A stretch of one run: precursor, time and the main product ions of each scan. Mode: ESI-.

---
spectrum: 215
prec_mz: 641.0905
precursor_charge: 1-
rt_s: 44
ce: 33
m_z: [94.9970, 202.0788, 203.0866, 543.0543]
ab: [8, 100, 41, 16]

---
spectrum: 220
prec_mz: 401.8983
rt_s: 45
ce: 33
m_z: [59.0138, 61.9884, 146.9660, 202.0788, 203.0868, 313.2561]
ab: [5, 32, 40, 100, 52, 4]

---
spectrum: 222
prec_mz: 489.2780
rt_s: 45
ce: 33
m_z: [202.0788, 203.0864, 205.1596, 267.0791, 267.1155, 268.0872, 283.1103, 489.2741]
ab: [39, 16, 4, 6, 7, 4, 100, 54]

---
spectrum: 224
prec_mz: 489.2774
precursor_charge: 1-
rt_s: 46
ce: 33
m_z: [61.9884, 202.0788, 203.0861, 283.1095, 284.1142]
ab: [8, 100, 55, 27, 30]

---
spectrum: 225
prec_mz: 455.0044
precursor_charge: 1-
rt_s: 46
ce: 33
m_z: [59.0139, 202.0788, 203.0864, 455.0063]
ab: [5, 100, 58, 6]

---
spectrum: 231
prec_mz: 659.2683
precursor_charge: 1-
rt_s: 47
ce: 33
m_z: [61.9885, 121.0297, 146.9650, 200.9864, 201.0706, 202.0788, 203.0864, 320.0364, 659.2662]
ab: [7, 12, 4, 5, 5, 100, 48, 23, 41]

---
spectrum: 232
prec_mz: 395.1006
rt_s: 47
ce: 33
m_z: [180.0317, 202.0788, 203.0864, 395.0965]
ab: [7, 100, 56, 16]

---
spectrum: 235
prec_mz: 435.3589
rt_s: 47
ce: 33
m_z: [59.0139, 61.9885, 202.0788, 203.0866, 254.9067, 255.2340, 374.8663, 389.3528, 417.3484, 435.3614]
ab: [6, 8, 100, 47, 5, 4, 6, 9, 9, 50]

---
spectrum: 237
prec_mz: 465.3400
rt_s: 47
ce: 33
m_z: [59.0139, 61.9885, 202.0788, 203.0866, 218.9763, 337.1861, 465.3436]
ab: [8, 9, 100, 50, 6, 6, 29]

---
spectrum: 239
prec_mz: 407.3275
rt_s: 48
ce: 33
m_z: [183.0125, 202.0788, 203.0863, 325.1841, 361.3252, 407.3334]
ab: [15, 100, 57, 62, 7, 34]

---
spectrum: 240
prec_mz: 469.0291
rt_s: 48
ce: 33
m_z: [59.0139, 61.9884, 141.0170, 202.0788, 203.0865, 223.0196, 226.0164, 305.0234, 387.0266, 389.0624]
ab: [61, 6, 61, 100, 65, 9, 4, 25, 9, 4]

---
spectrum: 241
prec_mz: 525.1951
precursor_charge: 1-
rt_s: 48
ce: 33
m_z: [79.9574, 121.0294, 202.0788, 203.0861, 278.9437, 445.2373, 525.1943]
ab: [6, 5, 100, 50, 8, 6, 72]

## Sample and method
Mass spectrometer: Thermo Orbitrap Exploris 120
Sample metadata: run type: pooled QC; material: Colon; chromatography: HILIC; ACQUITY UPLC BEH Amide (150 x 2.1 mm, 1.7 μm)
Dataset: The colon tissues from TIGARf/f mice,DSS-induced TIGARf/f mice,TIGARf/fVil1-Cre mice and DSS-induced TIGARf/fVil1-Cre mice
